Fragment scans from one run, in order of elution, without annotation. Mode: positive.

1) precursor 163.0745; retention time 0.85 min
105.035 287
106.037 79
163.078 999

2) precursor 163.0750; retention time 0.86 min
105.031 171
106.036 89
134.937 78
163.073 999

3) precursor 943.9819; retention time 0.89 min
229.924 48
349.978 48
397.166 67
451.951 36
534.970 37
556.081 58
625.939 33
641.168 47
656.912 42
710.801 54
901.782 35
902.021 47
930.195 33
943.981 999

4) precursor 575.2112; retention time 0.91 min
233.075 164
261.067 70
261.108 372
262.114 73
301.126 70
331.215 73
337.038 129
337.100 880
337.170 76
338.102 156
339.086 72
365.133 999
366.090 98
366.142 129

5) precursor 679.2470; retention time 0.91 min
243.094 31
264.863 22
337.003 21
337.039 52
337.105 340
338.074 48
338.103 62
339.067 21
339.116 24
352.975 21
365.052 39
365.137 999
366.134 280
367.132 27

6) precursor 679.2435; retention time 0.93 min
197.002 22
243.101 19
337.045 88
337.105 566
338.106 108
339.112 38
355.180 20
363.220 24
365.133 999
366.139 283
367.074 33
367.141 29
368.149 26
653.396 23

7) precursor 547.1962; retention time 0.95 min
163.044 29
233.069 119
234.036 18
281.046 18
337.024 35
337.103 999
338.110 153
339.085 36
339.119 33
339.228 16
340.114 17
365.108 18
481.218 21
518.482 17

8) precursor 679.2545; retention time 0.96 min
163.077 22
336.990 29
337.038 46
337.055 53
337.102 544
338.107 134
339.103 32
343.161 22
365.009 22
365.131 999
365.679 20
366.069 36
366.136 270
367.135 44

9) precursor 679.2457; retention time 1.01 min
243.101 24
335.715 15
337.026 47
337.040 55
337.103 547
338.106 111
339.008 20
339.118 19
365.030 16
365.133 999
366.134 234
366.194 17
367.138 70
375.116 15

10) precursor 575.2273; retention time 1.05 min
233.081 96
233.098 91
261.113 439
264.197 79
265.138 71
277.202 82
336.964 87
337.045 143
337.100 889
338.062 82
338.106 168
365.089 237
365.129 999
366.142 345

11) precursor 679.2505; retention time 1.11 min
163.072 17
164.989 17
244.092 19
337.068 112
337.105 511
338.113 103
339.120 19
361.751 19
365.133 999
365.197 17
366.138 211
366.437 16
367.079 17
367.128 42

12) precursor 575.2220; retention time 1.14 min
176.988 35
233.078 59
261.065 74
261.111 390
261.149 48
337.017 79
337.102 574
338.104 131
339.114 43
365.130 999
366.116 105
366.144 113
367.110 36
573.131 34

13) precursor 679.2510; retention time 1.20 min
297.187 14
299.190 16
337.103 606
338.107 99
339.054 18
344.053 13
353.195 14
364.960 15
364.998 37
365.131 999
366.051 14
366.135 229
367.144 43
438.749 15

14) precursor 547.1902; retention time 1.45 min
205.090 17
233.041 81
233.083 120
234.046 16
234.073 20
336.796 19
337.105 999
338.063 65
338.111 186
338.929 27
339.075 18
339.109 35
355.112 18
473.149 18

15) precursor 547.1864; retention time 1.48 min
197.050 18
207.066 13
233.079 154
234.083 13
234.967 19
311.185 19
336.898 16
336.930 23
337.009 23
337.104 999
338.060 28
338.107 251
339.068 18
339.110 48

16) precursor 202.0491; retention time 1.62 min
109.096 71
130.000 237
163.025 214
194.861 60
202.051 999

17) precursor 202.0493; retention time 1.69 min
97.069 155
117.967 96
184.085 101
185.035 203
202.048 999

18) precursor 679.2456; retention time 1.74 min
163.076 15
337.004 30
337.104 428
338.083 49
338.105 73
339.128 18
365.037 14
365.137 999
366.015 17
366.061 22
366.137 214
367.119 24
367.146 28
379.143 13

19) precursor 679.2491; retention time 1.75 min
225.850 15
226.878 13
267.051 14
337.014 18
337.105 468
338.107 109
365.000 18
365.135 999
366.091 39
366.135 135
367.016 17
367.144 28
368.115 13
483.034 18

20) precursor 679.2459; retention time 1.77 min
81.031 17
150.061 16
163.073 17
243.096 15
264.884 16
336.988 26
337.023 17
337.105 515
338.099 63
339.114 21
365.136 999
366.135 142
367.110 28
367.140 34

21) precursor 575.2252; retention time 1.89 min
233.028 30
233.070 119
261.100 404
337.099 587
338.053 35
338.099 181
340.125 38
363.171 35
365.132 999
366.078 60
366.135 290
367.137 57
529.062 33
569.422 31

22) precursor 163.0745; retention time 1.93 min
105.036 999

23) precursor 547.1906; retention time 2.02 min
105.020 13
202.022 12
231.094 12
233.073 127
234.074 12
307.148 11
325.189 14
337.013 29
337.104 999
337.180 20
338.110 195
339.113 19
372.197 13
417.046 11

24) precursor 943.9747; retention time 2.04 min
328.902 636
337.070 560
339.909 621
414.923 590
460.880 636
466.814 969
480.493 605
545.878 817
565.952 560
599.297 727
621.910 636
789.967 696
790.036 605
901.981 999

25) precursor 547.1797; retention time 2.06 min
90.974 13
231.050 13
233.077 150
234.084 18
310.140 12
311.263 11
336.967 19
337.102 999
338.020 14
338.105 233
339.111 40
508.988 16

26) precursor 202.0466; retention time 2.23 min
201.116 116
201.145 112
201.187 104
202.021 187
202.050 999

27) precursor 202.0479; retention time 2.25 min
159.069 195
159.148 70
202.046 999

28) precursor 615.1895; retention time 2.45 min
233.071 34
300.183 26
301.037 31
301.067 123
336.993 39
337.103 999
338.051 89
338.113 139
339.080 41
348.939 32
357.247 50
413.225 36
554.862 35
601.207 34

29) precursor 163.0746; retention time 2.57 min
104.997 113
105.030 317
139.981 101
140.032 39
141.005 105
163.078 999

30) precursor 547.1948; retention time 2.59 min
133.940 13
164.082 14
233.023 22
233.076 118
234.085 34
253.988 14
290.953 13
334.229 13
336.907 13
337.108 999
337.998 15
338.108 224
339.100 43
340.114 13

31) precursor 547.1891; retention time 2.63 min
233.003 14
233.074 159
234.080 16
235.069 19
258.857 15
261.107 14
295.115 17
331.222 16
337.000 22
337.101 999
338.108 238
339.091 56
346.896 16
365.138 16

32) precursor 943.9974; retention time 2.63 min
337.099 718
344.895 760
424.461 999
453.949 450
480.477 873
526.486 422
612.328 507
657.881 718
657.961 493
666.129 464
773.918 507
789.960 689
901.952 858
926.242 563

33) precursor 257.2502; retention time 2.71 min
97.090 308
163.079 288
206.039 232
240.130 227
257.250 999

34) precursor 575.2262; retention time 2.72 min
233.070 126
234.079 94
261.064 68
261.104 274
262.116 51
337.103 999
338.015 37
338.107 239
339.075 41
364.821 44
365.135 915
366.103 78
366.139 269
367.167 37

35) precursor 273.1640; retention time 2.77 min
74.997 40
105.029 100
163.003 121
215.041 123
262.922 98
271.145 81
273.165 999

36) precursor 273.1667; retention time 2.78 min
188.973 19
235.069 18
255.122 65
255.163 48
257.199 54
270.323 60
271.137 16
271.164 39
273.166 999

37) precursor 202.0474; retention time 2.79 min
95.088 57
179.070 78
202.047 999

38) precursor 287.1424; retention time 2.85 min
111.119 126
127.096 116
148.036 36
183.032 34
197.021 128
201.156 101
215.112 181
221.072 84
283.099 65
287.146 999

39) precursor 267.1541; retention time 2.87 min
121.024 832
202.138 802
203.050 666
240.197 787
245.023 802
245.947 999
247.061 726
249.146 514
251.176 832
264.213 454
265.196 424

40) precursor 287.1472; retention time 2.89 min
226.907 137
228.992 161
253.180 245
265.073 82
269.132 67
269.153 70
285.277 173
287.146 999

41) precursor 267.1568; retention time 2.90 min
127.066 154
163.082 84
165.123 154
194.915 112
195.012 202
214.988 258
220.015 168
249.147 135
251.188 107
265.040 216
265.133 146
267.157 999

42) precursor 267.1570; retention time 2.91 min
194.049 835
197.030 524
209.122 950
249.113 999
249.144 688
251.188 835
265.143 917

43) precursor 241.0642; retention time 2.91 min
106.028 703
159.064 408
163.070 438
164.064 999
181.044 387
199.118 510
200.186 448
211.007 357
215.021 387
215.084 500
219.030 489
225.155 754

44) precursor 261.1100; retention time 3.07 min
156.919 12
187.100 16
207.121 37
208.080 19
227.139 34
245.103 40
245.149 12
259.056 33
261.107 999

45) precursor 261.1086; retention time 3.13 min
185.002 21
187.099 37
221.069 20
223.064 48
225.135 34
239.097 12
244.054 18
259.137 40
261.109 999

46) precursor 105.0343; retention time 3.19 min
82.856 65
105.033 999

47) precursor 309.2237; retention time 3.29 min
115.074 169
117.057 204
117.091 999
135.107 159
175.126 148
175.136 174
215.008 70
293.078 141

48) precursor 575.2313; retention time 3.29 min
233.051 51
233.080 82
234.089 45
243.107 48
261.105 536
262.113 43
337.042 47
337.102 637
338.101 182
365.066 140
365.135 999
366.138 248
367.136 129
573.044 47

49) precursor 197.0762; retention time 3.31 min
105.031 999
123.119 847
171.970 949
178.081 610
179.097 745

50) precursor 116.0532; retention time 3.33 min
111.036 221
116.052 999

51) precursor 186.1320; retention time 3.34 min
93.033 84
121.061 46
145.107 179
157.044 207
162.104 145
163.074 158
163.094 325
163.120 581
164.113 275
167.008 152
169.081 176
181.060 136
181.127 220
186.129 999

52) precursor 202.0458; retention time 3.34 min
201.078 376
201.951 93
202.052 999
202.084 45
202.141 217

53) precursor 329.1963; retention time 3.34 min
105.028 118
149.059 312
165.056 55
173.118 92
219.034 118
243.063 86
265.242 48
273.110 85
294.164 67
304.291 75
310.271 67
315.116 50
327.168 83
329.197 999

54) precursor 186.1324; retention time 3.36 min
151.116 186
163.115 600
164.116 190
181.125 302
186.133 999

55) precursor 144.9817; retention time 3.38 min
100.077 170
100.996 51
119.003 153
121.964 558
122.016 136
124.015 148
144.979 999

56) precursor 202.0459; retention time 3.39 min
171.070 53
183.106 166
202.049 999

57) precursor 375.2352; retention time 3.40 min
149.054 173
150.064 36
151.070 53
151.123 15
163.076 53
177.110 49
181.084 55
187.046 32
259.100 33
273.065 43
335.019 69
375.238 999

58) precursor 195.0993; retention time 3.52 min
177.086 201
179.099 125
195.096 999

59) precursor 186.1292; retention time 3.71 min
109.072 137
127.096 581
158.012 207
162.992 180
163.118 999
164.117 207
181.093 152
181.124 160
181.997 62
182.130 289

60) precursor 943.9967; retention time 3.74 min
206.083 518
286.974 721
288.895 834
321.920 594
323.120 645
338.946 999
365.136 670
405.016 632
412.978 708
457.276 582
627.036 569
628.870 569
634.157 518
821.382 569

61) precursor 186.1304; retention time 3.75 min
75.023 88
99.066 74
105.034 134
127.094 82
128.086 94
143.080 82
145.109 155
163.079 124
163.116 999
167.098 119
181.088 99
181.108 104
181.128 119
186.132 661

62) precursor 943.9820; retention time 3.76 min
313.041 615
329.208 876
392.931 676
401.146 522
463.025 645
480.449 861
580.880 645
602.058 522
629.132 999
645.000 615
677.790 538
711.034 692
770.815 630
901.983 615

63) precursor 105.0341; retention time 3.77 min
82.114 50
91.603 166
105.036 999

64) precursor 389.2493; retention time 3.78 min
113.119 60
149.022 60
160.989 88
215.019 89
226.063 58
233.030 58
233.077 71
263.074 47
290.930 56
329.293 47
359.239 46
387.191 175
387.238 450
389.247 999

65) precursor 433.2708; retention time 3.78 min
226.935 59
233.080 83
291.125 42
300.987 36
331.208 64
364.094 42
365.131 126
366.144 59
375.229 47
407.222 61
433.272 999

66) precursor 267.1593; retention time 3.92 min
106.027 682
149.133 999
175.111 745
205.160 713
215.022 840
248.118 460

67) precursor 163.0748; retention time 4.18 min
105.034 118
106.039 69
122.020 71
163.073 999

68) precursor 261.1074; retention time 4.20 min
156.110 26
200.180 76
219.123 46
261.106 999

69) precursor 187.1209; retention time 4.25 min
105.038 114
145.098 93
169.103 99
169.129 114
181.128 63
181.952 112
187.118 999

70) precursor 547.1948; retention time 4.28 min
202.051 24
233.074 107
234.078 38
276.820 21
331.936 21
336.948 24
336.991 33
337.103 999
338.023 22
338.112 350
339.113 31
346.891 34
365.136 62
394.324 29

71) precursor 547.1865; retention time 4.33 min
176.985 20
177.119 20
225.113 24
233.076 135
234.086 29
337.016 41
337.104 999
337.194 15
337.815 19
338.099 294
339.107 36
340.115 17
365.127 21
503.001 16

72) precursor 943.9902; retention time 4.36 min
252.061 41
318.196 49
337.112 39
365.109 100
366.129 51
391.075 37
395.068 47
424.982 57
443.176 49
573.017 44
588.463 56
746.242 74
941.894 36
944.000 999

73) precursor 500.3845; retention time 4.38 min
117.091 556
175.133 171
193.145 195
233.082 263
233.172 242
234.166 275
241.043 168
251.183 154
293.217 157
307.009 154
371.094 154
437.085 145
483.353 999
484.356 163

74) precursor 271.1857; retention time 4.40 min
198.014 82
199.048 71
219.092 57
233.155 76
249.039 53
265.246 45
269.132 20
271.189 999

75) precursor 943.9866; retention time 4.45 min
278.881 49
303.148 32
312.074 64
365.128 49
408.045 48
463.237 31
477.128 41
597.074 47
625.952 34
628.016 28
629.039 64
643.010 47
941.497 60
943.999 999

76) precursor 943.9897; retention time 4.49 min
144.894 189
271.054 295
337.091 820
353.898 473
371.008 536
391.032 494
436.868 231
453.951 315
480.474 315
567.141 305
576.375 305
632.630 999
734.827 210
744.088 505

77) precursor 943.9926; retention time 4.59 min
148.952 46
165.018 51
285.136 37
333.217 41
351.005 42
365.149 39
415.042 64
469.169 37
489.970 56
557.014 37
571.104 41
731.427 41
901.027 37
943.990 999

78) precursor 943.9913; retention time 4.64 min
179.176 566
334.889 800
338.093 600
364.947 583
528.145 600
545.952 766
599.234 450
628.890 949
724.819 783
812.002 516
869.087 916
909.224 999
925.972 650
935.386 550

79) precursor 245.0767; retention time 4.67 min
124.091 326
187.077 377
191.126 81
203.037 999

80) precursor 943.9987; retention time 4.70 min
233.060 368
293.011 326
302.059 484
337.093 915
337.118 379
365.135 999
472.980 315
492.316 431
511.095 420
625.044 347
625.920 305
657.074 399
787.464 399
942.384 347

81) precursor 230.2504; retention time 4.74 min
97.992 61
105.033 210
162.091 101
178.998 59
185.064 19
202.044 79
212.085 61
212.192 114
215.025 63
230.250 999

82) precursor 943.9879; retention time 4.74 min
270.015 102
288.860 65
312.846 90
337.100 111
383.009 69
533.126 52
621.909 54
828.689 40
874.097 38
884.995 71
903.007 65
912.921 77
940.342 50
943.979 999

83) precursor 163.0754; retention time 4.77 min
105.034 523
163.077 999

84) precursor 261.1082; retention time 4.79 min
108.093 37
184.083 39
225.150 43
243.011 51
261.112 999

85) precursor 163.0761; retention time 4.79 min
105.036 999
106.033 476

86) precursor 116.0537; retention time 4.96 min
93.028 131
93.041 149
94.032 184
116.053 999

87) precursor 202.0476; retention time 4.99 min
178.999 143
183.106 40
185.126 173
202.047 999

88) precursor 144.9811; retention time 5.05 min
121.885 54
121.968 516
125.875 44
131.958 165
144.984 999

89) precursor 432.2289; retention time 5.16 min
91.043 201
107.082 189
119.086 850
120.089 259
135.080 335
221.073 171
233.077 186
281.095 235
281.123 603
295.116 180
365.141 198
397.203 171
415.216 999
416.219 426

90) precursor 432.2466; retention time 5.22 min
105.070 270
107.093 164
119.087 999
129.051 221
143.014 246
233.053 279
276.033 287
281.127 172
325.974 221
363.019 176
410.060 188
415.171 323
415.215 385
416.210 233

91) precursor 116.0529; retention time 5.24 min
75.027 141
93.038 200
116.052 999

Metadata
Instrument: maXis
Run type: blank
Method: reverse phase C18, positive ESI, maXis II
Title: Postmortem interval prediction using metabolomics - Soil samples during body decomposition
